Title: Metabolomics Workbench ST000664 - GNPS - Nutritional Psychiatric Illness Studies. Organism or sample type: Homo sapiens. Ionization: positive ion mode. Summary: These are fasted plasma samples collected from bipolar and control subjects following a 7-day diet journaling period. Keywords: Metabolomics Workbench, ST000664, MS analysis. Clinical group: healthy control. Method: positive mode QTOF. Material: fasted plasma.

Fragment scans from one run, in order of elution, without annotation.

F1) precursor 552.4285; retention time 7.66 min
69.0715:3 119.0966:3 121.1038:3 131.0890:3 142.0793:4 147.0691:3 167.0792:4 175.1464:5 177.1281:4 195.0391:2 209.1312:2 211.1485:2 221.0792:14 252.2707:6 264.2690:84 281.0468:3 282.2776:21 371.1190:4 459.0375:11 460.3665:29 504.5073:7 516.5153:9 534.5214:73 552.4299:100

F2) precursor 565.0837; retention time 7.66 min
116.9683:2 195.0356:25 268.9458:3 310.9945:4 329.0054:12 353.0456:4 369.8775:4 371.0540:100 565.0807:9

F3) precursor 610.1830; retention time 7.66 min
73.0478:1 147.0654:2 221.0835:9 266.9989:8 281.0501:9 311.2570:2 313.2735:13 326.9635:2 337.2721:13 339.2896:2 355.0681:54 371.1019:2 400.9851:6 415.0356:4 489.0516:1 575.5033:22 577.1224:3 593.5013:2 608.2487:1 610.1805:100

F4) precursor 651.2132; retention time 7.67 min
59.0635:73 651.2101:100

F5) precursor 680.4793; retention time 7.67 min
439.2028:6 495.2641:23 551.3267:29 607.3883:42 663.4499:100 680.4782:12

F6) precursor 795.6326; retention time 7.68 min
184.0729:2 572.5871:1 612.5625:15 736.5605:27 795.6299:100

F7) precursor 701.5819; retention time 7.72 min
59.0624:17 184.0746:5 383.1337:3 427.3022:2 429.3673:2 439.1743:1 439.2005:5 495.2616:10 551.3028:1 551.3466:4 581.5583:1 666.5485:1 701.5742:100

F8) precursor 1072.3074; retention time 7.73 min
221.0852:1 223.0651:1 267.0013:1 281.0484:4 281.0713:1 295.1038:1 299.0621:1 341.0197:5 355.0689:18 371.0994:18 429.0897:14 445.1190:10 503.1050:4 519.1296:2 577.1293:2 612.5887:1 664.4572:1 815.2092:2 1012.5812:1 1021.2111:1 1037.2397:4 1037.2877:3 1037.3256:1 1068.8854:1 1072.3014:100

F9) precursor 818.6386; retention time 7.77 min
184.0737:14 759.5194:2 759.5612:3 760.5803:100 777.5974:2 814.6733:2 818.6296:51

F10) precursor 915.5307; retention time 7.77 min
59.0633:4 195.0367:13 253.0899:31 652.6008:5 721.5027:100 776.5789:3 835.6569:2 915.5429:3

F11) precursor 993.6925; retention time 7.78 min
184.0729:13 799.6655:100 933.6304:13 993.6880:31

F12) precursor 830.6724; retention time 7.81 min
184.0732:16 385.2722:5 446.3375:3 772.6171:100 830.6666:30

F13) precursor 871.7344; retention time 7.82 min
184.0737:18 813.6799:100 871.7338:12

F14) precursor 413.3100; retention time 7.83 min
69.0730:1 86.0962:3 93.0697:1 118.9242:3 148.8893:6 162.9470:18 180.9583:2 184.0747:6 195.0413:4 217.0202:2 222.0231:4 232.9824:35 240.0305:3 250.9961:3 264.2698:13 281.2007:1 293.0060:49 294.2046:4 301.1381:1 311.0159:13 319.1938:1 353.0246:10 398.3418:2 404.3087:25 413.3130:100

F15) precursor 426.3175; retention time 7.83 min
79.0499:1 86.0974:2 104.1055:1 118.9187:2 125.0035:1 136.9332:1 162.9457:14 180.9551:2 184.0769:1 222.0234:4 240.0337:1 264.2692:13 307.1993:1 404.3351:1 417.3137:17 417.8179:2 426.3175:100

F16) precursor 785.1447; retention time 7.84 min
125.0002:4 146.9829:4 169.0729:4 184.0736:100 185.0869:4 782.5679:20

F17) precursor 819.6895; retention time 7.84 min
184.0730:36 185.0758:2 504.8488:2 586.5895:3 604.6056:4 612.6063:7 613.6171:2 626.5869:5 630.6084:4 636.6127:4 750.5645:4 760.5889:10 760.6163:13 761.5857:100 766.5406:3 790.1034:8 790.1285:3 801.6921:2 816.9785:3 817.0089:3

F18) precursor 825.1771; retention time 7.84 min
124.9986:4 184.0742:73 185.0783:5 586.5869:3 652.5975:25 653.6041:14 750.5857:4 766.5502:3 766.5739:4 776.5776:14 776.5983:24 776.6296:3 777.5886:25 795.6372:5 809.6471:11 813.6847:100 814.6812:78 815.6752:4 819.6431:9 820.1313:2 825.1860:7

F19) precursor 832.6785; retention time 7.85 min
184.0737:14 630.6218:2 670.6341:3 774.6339:100

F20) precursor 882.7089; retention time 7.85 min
184.0733:10 824.6473:100 830.6317:2

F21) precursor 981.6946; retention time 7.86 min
184.0733:14 787.6650:100 981.6874:21

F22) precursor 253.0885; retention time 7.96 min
59.0638:43 88.9374:2 114.9525:2 116.9688:67 134.9795:6 152.9900:2 195.0368:100 253.0895:11

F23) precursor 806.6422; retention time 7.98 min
184.0736:6 361.2730:3 387.2889:3 420.3218:2 446.3394:2 484.2837:1 623.5040:1 665.5828:3 748.6196:11 788.5869:1 806.6349:100

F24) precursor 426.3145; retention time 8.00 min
81.0716:3 86.0963:11 118.9185:18 149.0209:4 162.9488:66 222.0206:21 240.0262:17 262.2552:38 264.2681:24 286.6896:11 288.9295:8 376.3973:6 387.7712:6 398.1773:3 411.3117:10 417.3150:100 417.3517:13

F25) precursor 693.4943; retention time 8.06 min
295.1951:8 313.2134:2 321.2101:34 339.2213:6 377.2312:8 573.4543:2 576.5687:2 633.4763:58 693.4946:100

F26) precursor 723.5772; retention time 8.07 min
59.0645:2 129.1030:1 211.1393:1 313.2664:2 339.2874:4 411.3216:1 417.3091:2 426.3178:12 430.3186:1 450.3499:1 506.3767:1 608.5675:3 617.5136:7 663.4263:1 663.4517:3 694.0417:1 723.5802:100

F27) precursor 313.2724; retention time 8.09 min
55.0573:1 57.0349:1 57.0721:4 59.0646:1 67.0567:1 71.0874:2 81.0741:1 83.0880:1 85.1029:2 91.0553:24 95.0869:2 109.1024:1 118.0893:1 121.0306:1 149.0235:21 159.1410:1 163.1469:1 165.1694:1 205.0786:1 205.0886:5 239.0777:1 239.2386:1 257.2447:2 295.2298:1 296.1924:1 313.2741:100

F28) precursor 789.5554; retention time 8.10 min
116.9687:4 184.0737:100 185.0772:12 186.0789:3 195.0366:86

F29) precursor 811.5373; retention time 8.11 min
184.0727:55 217.0179:38 262.2523:8 263.2554:3 264.2678:2 613.6094:7 617.5083:100 627.5862:2 628.5894:6 630.6199:5 631.6236:21 649.6310:3 752.5904:18 793.6705:56 809.6509:3 811.5452:54

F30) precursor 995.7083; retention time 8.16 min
184.0738:11 801.6802:100 995.7086:19
